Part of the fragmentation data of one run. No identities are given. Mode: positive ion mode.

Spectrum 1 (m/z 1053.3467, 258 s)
85.9681 98
143.0806 228
257.0990 132
261.1041 109
304.1108 254
333.0891 98
350.1161 233
394.1089 217
535.1367 142
725.2064 186
726.2095 210
763.2862 96
911.2877 101
1053.3424 999

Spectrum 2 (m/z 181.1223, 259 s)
107.0857 48
109.0996 55
110.0813 48
121.0983 202
122.1017 55
135.1195 67
157.9723 45
159.9673 45
163.0725 67
163.1100 183
170.2228 124
175.0342 62
175.1226 62
181.1241 999

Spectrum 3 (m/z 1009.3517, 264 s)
143.0791 162
160.0418 249
218.0916 162
261.1026 138
304.1127 999
305.1181 251
348.0976 128
395.1133 191
725.1946 311
726.2040 118
867.2904 302
868.2767 128
869.2809 183
1009.3571 792

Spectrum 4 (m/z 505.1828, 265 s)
143.0821 999
144.0866 85
153.8299 79
261.1039 79
287.1650 75
304.1084 95
305.1206 83
350.1182 103
351.1505 85
357.1558 81
394.1100 75
410.2061 91
467.2844 97
503.2970 105

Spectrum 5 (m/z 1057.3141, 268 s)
113.9726 120
165.0649 208
366.1407 126
370.0849 266
398.0841 217
451.1404 152
557.1164 201
694.1767 117
750.1694 117
773.1683 999
774.1622 250
775.1694 149
811.3937 120
1057.3086 279

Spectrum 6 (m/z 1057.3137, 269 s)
165.0645 345
279.0782 123
299.0165 133
369.2349 126
370.0833 327
398.0784 179
536.1467 182
557.1074 213
677.2221 126
773.1644 999
774.1660 435
775.1655 259
916.2507 142
1057.3199 487

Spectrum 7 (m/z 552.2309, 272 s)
128.0717 91
164.9168 81
395.2291 243
396.2283 170
413.2406 488
414.2420 136
431.2434 240
493.1944 293
511.2035 570
513.2158 84
529.2166 999
530.2239 232
531.2125 131
547.2267 185

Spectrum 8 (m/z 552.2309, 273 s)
343.1780 92
357.2723 74
395.2268 345
413.2365 599
414.2456 172
431.2522 135
494.1942 117
511.2014 218
512.2162 143
529.1528 70
529.2093 999
530.2174 145
547.2263 136
549.3726 82

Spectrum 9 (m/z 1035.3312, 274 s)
143.0825 999
274.1203 215
517.1241 749
518.1225 181
546.1461 283
592.1677 130
688.2188 108
708.1880 135
709.1740 99
734.2521 123
849.2652 222
893.2638 209
1017.3176 137
1035.3398 603

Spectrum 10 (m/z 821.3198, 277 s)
143.0883 136
193.0526 86
213.1119 79
274.1076 82
304.7014 79
315.1687 82
336.3030 104
385.0918 88
496.2489 72
655.2814 102
659.3351 72
695.2614 72
818.3791 82
821.3197 999

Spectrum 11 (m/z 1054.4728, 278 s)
343.1650 538
344.1742 168
366.1430 417
367.1496 108
466.2242 83
467.2501 182
480.1877 244
591.3191 999
592.2418 88
592.3222 659
593.3254 103
605.2684 224
606.2901 133
1054.4777 194

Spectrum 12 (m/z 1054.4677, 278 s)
295.1446 95
343.1650 506
344.1679 92
366.1450 352
367.1535 98
466.2319 67
480.1879 208
481.1956 56
591.3184 999
592.3193 304
593.3149 86
605.2768 147
606.2621 49
1054.4681 235

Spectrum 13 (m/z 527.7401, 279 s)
136.0754 72
148.0695 70
166.0876 386
174.0584 294
197.1362 72
291.1562 92
343.1681 999
344.1627 144
345.1856 103
350.1155 490
366.1382 155
413.2344 75
464.1592 180
467.2360 72

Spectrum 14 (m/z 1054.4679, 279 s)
343.1670 580
344.1724 102
366.1462 363
367.1558 43
466.2285 84
467.2337 59
480.1909 203
591.3167 999
592.3192 434
593.3259 53
605.2762 167
606.2722 76
1054.4554 103

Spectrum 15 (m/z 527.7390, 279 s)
136.0774 98
146.1036 94
166.0864 158
174.0612 88
295.1458 82
304.1208 79
307.1408 68
343.1660 999
344.1679 263
350.1172 565
366.1406 77
464.1681 73
480.1920 121
525.2855 152

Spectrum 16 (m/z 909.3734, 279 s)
206.0741 172
244.1295 99
294.1325 315
327.1669 93
378.1531 96
397.2737 114
418.2103 140
471.0321 99
623.1882 99
661.3539 96
685.0425 96
811.0554 117
905.4122 210
909.3718 999

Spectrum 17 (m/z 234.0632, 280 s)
122.0984 58
148.0698 98
150.0632 80
185.1248 40
206.0684 853
206.9800 55
207.0709 175
234.0634 999

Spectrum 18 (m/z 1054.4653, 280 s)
125.0591 101
133.1067 110
343.1612 635
344.1687 170
366.1510 320
480.1745 150
480.2062 144
485.0365 98
591.3195 999
592.3240 306
593.3217 205
593.7755 110
997.6697 202
1054.4637 107

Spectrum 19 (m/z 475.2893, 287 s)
143.0793 163
196.1431 79
218.0804 94
291.1772 101
293.1401 87
299.1343 106
370.1266 84
390.6538 82
403.2373 79
412.1711 84
450.2277 104
464.6848 87
470.9367 87
475.2908 999

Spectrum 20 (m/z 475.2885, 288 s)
143.0812 160
173.0814 99
209.1356 95
221.1390 116
247.0421 123
283.1800 109
288.0333 164
323.3271 102
333.6518 109
336.1488 99
383.1422 136
393.2824 123
455.1794 102
475.2862 999

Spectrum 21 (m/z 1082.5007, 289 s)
343.1660 484
344.1696 123
366.1459 276
367.1465 63
466.2374 44
508.2186 107
509.2330 49
591.3177 999
592.3208 262
593.3249 92
633.3026 186
634.3053 63
1082.4977 179

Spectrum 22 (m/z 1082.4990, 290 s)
343.1662 522
344.1679 138
366.1464 250
367.1476 47
466.2366 51
467.2394 52
508.2220 137
509.2220 62
591.3185 999
592.3218 318
593.3223 84
633.3035 165
634.3050 72
1082.5024 155

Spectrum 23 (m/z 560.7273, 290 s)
117.0907 999
143.0835 268
160.0439 292
166.0864 774
167.0900 299
175.1316 378
176.1437 347
291.2116 384
343.1693 445
386.1731 396
443.1837 317
446.1310 250
541.3955 500
547.1758 286

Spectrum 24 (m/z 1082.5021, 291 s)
295.1418 60
343.1649 511
344.1690 104
366.1451 291
367.1483 62
508.2177 178
509.2237 59
591.3184 999
592.3207 366
593.3231 104
633.3038 197
634.3040 92
1082.5037 193

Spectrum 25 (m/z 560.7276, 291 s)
111.9369 258
143.0822 509
166.0871 999
199.0392 277
222.0423 264
233.1781 297
248.0643 251
262.0897 322
291.1742 412
343.1690 432
386.1763 277
386.6743 541
541.3990 412
558.4268 264

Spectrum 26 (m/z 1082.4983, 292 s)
295.1448 49
343.1651 594
344.1714 148
366.1455 341
367.1496 47
508.2181 211
509.2228 77
591.3165 999
592.3187 351
593.3232 169
633.3055 163
634.3108 110
1082.4911 169

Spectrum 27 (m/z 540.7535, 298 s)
143.0836 338
166.0816 193
174.0600 345
291.1734 174
295.1485 115
343.1687 999
344.1660 120
346.1945 105
350.1194 495
351.1158 140
366.1445 247
466.8329 127
467.2543 103
492.2021 125

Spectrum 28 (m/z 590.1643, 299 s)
163.1537 426
197.8741 413
201.1716 493
247.1448 426
283.7135 466
374.9419 426
471.1281 999
472.1339 826
473.1409 520
531.1347 892
532.1572 666
533.1475 906
588.2678 479
588.2979 586

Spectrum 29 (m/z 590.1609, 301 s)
143.0804 74
391.1484 88
443.0877 65
470.1334 72
471.1270 129
472.1390 326
473.1331 152
529.1518 97
531.1455 590
532.1506 195
562.8644 68
565.9749 93
588.1556 108
590.1594 999

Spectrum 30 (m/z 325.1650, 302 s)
77.0058 82
98.9836 132
109.1021 94
123.1175 154
147.0853 72
174.9954 182
207.1178 66
224.1202 101
233.0957 69
265.1363 63
294.2697 107
323.1819 138
323.2641 79
325.1613 999

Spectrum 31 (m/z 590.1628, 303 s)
257.8251 61
271.1745 62
363.1828 52
413.2240 55
471.1308 55
472.1319 376
511.1775 54
511.2053 52
529.1349 75
531.1488 363
532.1492 232
533.1530 100
579.2490 51
590.1603 999

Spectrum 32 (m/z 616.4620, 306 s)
204.9750 444
245.9380 999
246.9211 438
248.9187 438
267.9425 384
290.9297 466
331.9562 488
393.9701 631
475.9955 434
477.9863 447
540.0076 507
558.0195 390
599.4411 542
616.4677 650

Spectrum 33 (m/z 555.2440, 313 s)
160.0448 107
161.1310 85
173.1328 216
231.1698 122
232.1790 78
241.1174 83
411.3197 80
413.3019 85
433.2229 97
435.1903 139
495.2183 219
553.2639 999
553.3328 177
555.2467 856

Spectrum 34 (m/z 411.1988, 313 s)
133.9694 557
134.0824 576
160.1264 653
161.0992 615
171.1415 519
214.1737 461
261.0417 576
280.2685 749
287.1988 596
310.0875 538
351.1741 999
356.1424 500
369.1690 480
402.0111 634

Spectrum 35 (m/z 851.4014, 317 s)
143.0845 47
160.0385 47
237.1675 44
298.0906 45
310.1542 49
368.2011 43
415.2032 43
437.1925 999
438.1988 279
439.2024 116
591.8506 47
600.6469 44
713.8557 48
735.6138 54

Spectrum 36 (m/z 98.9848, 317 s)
80.9814 57
87.0089 54
98.9850 999

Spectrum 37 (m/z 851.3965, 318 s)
119.0865 110
135.0796 51
437.1246 49
437.1936 999
438.1994 328
439.1973 57

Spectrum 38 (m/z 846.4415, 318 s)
119.0873 283
120.0861 127
135.0825 335
281.1487 83
303.1719 102
394.7092 69
403.9915 71
415.1597 121
415.2134 826
416.2156 241
417.2190 71
432.2378 310
437.1922 999
495.1881 77

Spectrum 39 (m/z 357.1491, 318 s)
89.0599 64
117.0358 67
145.0998 64
173.0267 77
179.1487 72
180.0183 79
183.0501 61
245.1640 61
276.1083 69
323.2334 61
333.2053 87
355.1328 85
355.2481 113
357.1480 999

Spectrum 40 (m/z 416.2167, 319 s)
119.0858 999
120.0906 89
129.0560 48
133.0611 45
135.0814 290
355.1296 44

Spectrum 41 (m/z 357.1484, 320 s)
77.0063 59
81.0336 51
91.0564 70
181.0711 46
188.1302 48
213.1635 48
227.1756 55
263.2395 78
299.0749 46
319.1886 57
319.2558 61
328.0032 59
355.2607 48
357.1452 999

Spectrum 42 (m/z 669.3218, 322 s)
117.0923 173
133.0896 105
154.0636 89
173.1209 108
176.9333 92
267.9404 96
301.1591 117
321.2370 92
343.1306 92
357.1464 999
358.1486 213
375.1531 136
452.8943 99
667.2824 92

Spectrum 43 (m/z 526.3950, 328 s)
80.0533 89
87.0479 67
142.0248 224
188.0815 106
212.0840 70
340.1766 82
367.1618 94
378.2455 82
399.1887 82
405.1763 84
471.9779 70
523.3004 108
524.3745 180
526.3936 999

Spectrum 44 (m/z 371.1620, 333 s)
89.0594 72
195.0986 72
195.1187 60
195.1931 62
221.9359 67
283.0533 60
293.1920 88
337.1537 70
337.2146 78
346.2137 158
347.2110 65
349.0110 62
369.2293 65
371.1653 999

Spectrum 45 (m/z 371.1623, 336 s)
83.0867 60
95.0190 62
109.0994 69
111.0062 59
133.1019 66
179.1092 66
187.1408 57
245.1644 85
247.1628 69
288.9258 57
297.9853 71
306.2267 69
335.1884 64
371.1620 999

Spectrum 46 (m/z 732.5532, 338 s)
112.0404 176
117.0918 604
175.1349 236
293.2354 198
385.1815 165
409.2434 176
437.1821 170
443.3203 165
459.1792 154
715.5118 247
716.5145 170
723.0803 170
730.9569 187
732.5504 999

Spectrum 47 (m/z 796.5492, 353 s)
292.0867 56
313.2805 47
371.1581 63
437.2291 59
653.3942 65
667.1148 58
712.8644 51
754.4175 61
755.3721 51
777.5652 66
792.1462 47
793.3083 98
794.4657 85
796.5472 999

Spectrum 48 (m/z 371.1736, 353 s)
109.1053 685
111.0104 971
124.0882 800
141.0922 885
146.1071 714
185.1543 800
225.1571 999
236.1310 828
255.1138 771
293.0319 885
328.9809 828
339.7094 742
347.2109 914
353.2556 685

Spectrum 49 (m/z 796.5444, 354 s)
102.0746 46
136.0881 36
171.1222 34
313.2697 57
371.1613 55
385.1794 45
420.3238 37
436.2899 37
454.3020 71
464.9651 38
631.0134 34
731.3342 42
789.1287 43
796.5442 999

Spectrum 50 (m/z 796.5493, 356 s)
90.0613 50
286.1078 64
313.2496 72
358.8904 70
384.2502 54
407.1462 53
454.3048 96
563.3986 56
621.1765 54
676.3120 61
792.5730 115
794.4696 50
794.5670 67
796.5466 999

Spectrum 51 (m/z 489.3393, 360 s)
233.2072 46
255.2337 46
350.1229 39
383.1870 49
387.2531 62
401.1558 72
419.1918 105
426.2152 46
440.1938 38
446.7891 59
474.1711 49
486.3309 37
487.3139 52
489.3412 999

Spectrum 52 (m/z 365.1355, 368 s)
95.0818 62
133.9681 100
146.0903 78
186.1363 100
252.0518 69
293.1334 56
293.1919 53
301.2053 91
339.1992 53
365.1310 999

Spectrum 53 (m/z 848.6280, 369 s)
117.0900 244
120.9804 116
197.1319 178
320.9422 139
385.1794 151
385.1968 228
502.7032 128
631.3840 128
693.6038 124
703.8605 112
713.7487 112
760.8785 159
845.8222 132
848.6292 999

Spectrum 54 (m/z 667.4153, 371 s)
89.0606 619
133.0855 565
199.1313 208
221.1292 283
243.1530 149
291.2306 159
407.2021 250
451.2356 201
495.2564 245
659.7328 151
660.0889 174
665.4242 659
665.7533 283
667.4075 999

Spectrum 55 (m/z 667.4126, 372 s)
85.1026 307
89.0598 767
122.0665 230
133.0867 842
166.0908 406
177.1124 403
221.1415 305
247.2047 378
254.1444 317
495.2516 265
661.3967 307
665.4205 563
665.7559 835
667.4048 999

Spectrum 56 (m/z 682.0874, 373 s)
89.0601 364
121.0638 148
133.0878 564
165.0930 117
177.1158 247
188.1007 120
247.2011 175
330.7377 131
333.2206 130
407.2015 162
674.7630 117
680.1039 208
680.4261 332
682.0866 999

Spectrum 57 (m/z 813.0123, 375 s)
87.0457 129
89.0606 219
121.0641 142
133.0852 270
177.1122 250
221.1358 124
247.2082 206
265.1653 113
291.2297 87
407.2017 107
451.2275 99
810.5303 452
811.0337 451
813.0089 999

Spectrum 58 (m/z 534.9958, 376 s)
85.1021 548
89.0605 610
121.0665 227
124.0817 244
133.0865 999
166.0889 367
177.1142 605
188.1047 281
210.1209 355
221.1399 230
289.1896 211
333.2170 308
451.2288 266
534.9901 393

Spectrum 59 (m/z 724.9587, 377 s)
89.0609 372
121.0645 114
133.0859 365
144.0774 108
177.1144 186
221.1404 167
243.1521 101
247.2055 142
291.2331 204
716.4522 125
716.9504 101
722.4778 357
722.9844 289
724.9599 999

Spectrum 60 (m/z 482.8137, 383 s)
109.9604 271
121.0665 999
133.0849 251
144.0834 541
147.0845 316
188.1014 316
221.1364 528
224.0674 251
226.1236 239
265.1621 258
289.6915 264
291.2305 535
383.3259 303
451.2311 297

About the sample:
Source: Homo sapiens
Mass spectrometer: maXis impact HD
Run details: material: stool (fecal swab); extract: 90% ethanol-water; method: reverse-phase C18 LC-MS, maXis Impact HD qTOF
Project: American Gut Phase 1 - Metabolomics
